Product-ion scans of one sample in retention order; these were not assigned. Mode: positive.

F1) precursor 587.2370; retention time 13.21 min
strong (>30%): 569.1931 570.1620 568.2451 559.1511 558.1930 560.1580 540.2540
medium (5-30%): 422.0960 541.1780 552.1661 550.3070 542.1640 441.2141 543.1560

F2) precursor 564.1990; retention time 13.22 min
strong (>30%): 518.1650 536.1370 302.1161 546.1940 399.1151 245.0660 417.1431 519.1891
medium (5-30%): 547.1541 537.1940 302.9911 400.1280 274.1110 320.0981

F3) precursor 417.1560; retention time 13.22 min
strong (>30%): 302.0930 389.1181 245.0821 345.1240
medium (5-30%): 303.1141 371.1210 399.1131 390.1391 346.1620
weak (<5%): 372.1391 246.0701

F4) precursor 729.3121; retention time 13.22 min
strong (>30%): 711.3260 701.3630 712.3900
medium (5-30%): 702.4340 616.2831 601.3541 514.3071 627.3340 559.2690
weak (<5%): 684.3171 431.1880 598.2541 658.3080 617.2811

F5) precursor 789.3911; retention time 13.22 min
strong (>30%): 601.3380 573.3190
medium (5-30%): 602.3151 574.3271 488.2440 583.4041
weak (<5%): 460.2341 431.2771 318.2650 403.2440 584.3940 499.2671 556.3970 489.2971

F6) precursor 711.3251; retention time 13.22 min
strong (>30%): 693.4111 683.3510 553.2441 694.3271 434.2110 684.3370 581.3831
medium (5-30%): 640.2700 598.3000 406.2471 554.2090 449.1181 318.0630 600.3500

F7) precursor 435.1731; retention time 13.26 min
strong (>30%): 417.1610
medium (5-30%): 407.1471 418.1811 291.1310 289.0961 399.1181 408.1360 389.1701
weak (<5%): 416.4601 303.0840 390.1490 391.1651 288.0800 292.1851

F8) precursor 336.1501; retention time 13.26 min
strong (>30%): 171.0481
medium (5-30%): 143.0991 223.1001 318.2090 189.2401 120.1461
weak (<5%): 165.9891 223.9021 291.1950

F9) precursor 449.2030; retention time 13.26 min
strong (>30%): 318.1350 279.1821
medium (5-30%): 319.1190 171.0461 403.1230 336.2050 280.3161 431.1870 404.2120
weak (<5%): 290.2601 205.0941 432.2210 143.1671 171.9880

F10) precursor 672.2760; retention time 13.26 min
strong (>30%): 654.3060 655.2930
medium (5-30%): 644.3401 653.2971 627.2451 626.2341 645.2131 507.1960 559.1230 544.2400 636.1190 643.1981 607.0630 524.1990

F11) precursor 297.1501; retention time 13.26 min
strong (>30%): 269.1230 186.1381 184.0251
medium (5-30%): 279.1721 254.1330 212.0861 198.1291 269.9191 251.1601 252.0801 280.1230 226.0401 229.0791 163.1611

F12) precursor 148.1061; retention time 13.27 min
strong (>30%): 105.0551 130.1041
medium (5-30%): 131.0831 106.1111 121.0160
weak (<5%): 118.9650

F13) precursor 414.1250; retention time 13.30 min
strong (>30%): 396.1170 366.1251 309.0591 327.1330
medium (5-30%): 397.0951 367.1180 310.0370 368.1660 348.0571 328.0620 385.1701 378.1060
weak (<5%): 395.2551 261.0781

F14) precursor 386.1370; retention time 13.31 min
strong (>30%): 368.1490 357.2090 359.2440 272.0630 258.1880 328.1671 340.1161 341.2490 256.2511 369.0731 329.9810
medium (5-30%): 225.1800 256.9690 344.2310

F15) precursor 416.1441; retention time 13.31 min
strong (>30%): 397.1071 367.1310 310.0861
medium (5-30%): 328.0300 369.1090 387.1741 309.1131 398.0851 327.0930 368.2071 349.0571
weak (<5%): 366.3631 379.0621 282.2090

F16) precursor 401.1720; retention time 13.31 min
strong (>30%): 373.1840 345.1151 383.2191
medium (5-30%): 257.1201 372.1651 255.1811 346.0171 355.2171
weak (<5%): 382.1591 384.1741 374.1171 357.1551 327.1490 356.1111

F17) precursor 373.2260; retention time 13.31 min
strong (>30%): 244.1771 241.1041
medium (5-30%): 185.0901 245.1701 237.0861 329.2131 188.1041 232.1690 272.1731 270.1581 285.0751 355.1771 287.1430 267.0641

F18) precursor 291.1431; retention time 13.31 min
strong (>30%): 273.0890 176.1121
medium (5-30%): 232.1080 274.1201 177.0281 245.0800 189.0980
weak (<5%): 233.0680 248.1810 146.9960 286.0901 191.0811 141.0730 263.1891

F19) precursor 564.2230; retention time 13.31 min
strong (>30%): 536.1710 546.2291 302.0930 518.1880 545.2371 417.1081 519.2361 399.0760 547.2081
medium (5-30%): 245.1921 535.3130 418.1571 537.1790 400.0251

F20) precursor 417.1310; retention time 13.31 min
strong (>30%): 302.1100 245.0621 389.1091
medium (5-30%): 345.1311 371.0861 303.0181 399.1731 246.0851
weak (<5%): 372.1850 346.1741 120.0810 389.9741

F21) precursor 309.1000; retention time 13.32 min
strong (>30%): 281.1230
medium (5-30%): 299.1331 282.0760 261.0530 300.0771
weak (<5%): 280.1041 291.1281 262.1131 233.1091 226.0871 263.0321 252.0370 264.0760

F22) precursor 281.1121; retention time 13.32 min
strong (>30%): 251.0901 225.1271 253.1301
medium (5-30%): 195.0901 252.0210 223.0661 238.0871 254.1521 207.0981 235.0930 208.0361 263.0890 168.0281 237.0960

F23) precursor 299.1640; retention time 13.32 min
strong (>30%): 241.1361 182.1551 281.1570 154.0871 271.0891 243.1581 254.1281 270.1330
medium (5-30%): 200.1481 269.1071 282.0760 226.2531 280.0450 187.1431

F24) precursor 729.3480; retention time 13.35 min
strong (>30%): 711.3531 701.3340 712.3571
medium (5-30%): 702.3701 616.2911 601.2580 514.2681 627.2480 559.2471
weak (<5%): 684.3740 617.2640 431.2561 658.2881 640.2761

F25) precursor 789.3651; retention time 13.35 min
strong (>30%): 601.2950 573.2640 602.3280
medium (5-30%): 574.2930 488.2731 583.3530
weak (<5%): 431.2451 403.2711 489.2411 714.4620 556.2750 460.3020 318.2440 771.4450

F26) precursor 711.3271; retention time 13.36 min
strong (>30%): 693.3340 683.3751 553.2740 434.1981 640.3051 684.3580 581.2680
medium (5-30%): 694.3611 598.3290 600.3091 641.2980 599.2151 506.2661 453.1800

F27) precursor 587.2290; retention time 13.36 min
strong (>30%): 570.2181 569.2130 568.1880 559.2510 540.1661 560.1100
medium (5-30%): 558.2230 487.8781 542.2950 541.2361 551.2730 552.2501 550.1930 475.1331

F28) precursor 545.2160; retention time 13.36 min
strong (>30%): 527.1730 528.1960 516.2271 526.1860 498.1441 499.1270 500.1960 518.2220
medium (5-30%): 517.1371 509.2421 431.1880 415.1091 428.2050 432.0891

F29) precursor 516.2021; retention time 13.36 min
strong (>30%): 387.1241 488.1990 498.1971
medium (5-30%): 499.2740 243.1111 359.1981 370.2330 471.2090 497.1861 402.1261 274.1200 369.1071 472.1570 489.1620

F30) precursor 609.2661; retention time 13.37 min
strong (>30%): 591.2681 592.2020 590.2350 564.2111 573.1680 581.1990 582.2120
medium (5-30%): 580.1771 543.2541 574.2010 562.1940 566.1221 565.3801 563.1291

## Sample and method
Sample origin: Trichophyton erinacei
Mass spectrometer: Orbitrap Fusion
Run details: medium: Sabouraud dextrose broth; material: culture broth extract; strain: IMI 101051; extract: HP-20 resin, acetone eluate
Data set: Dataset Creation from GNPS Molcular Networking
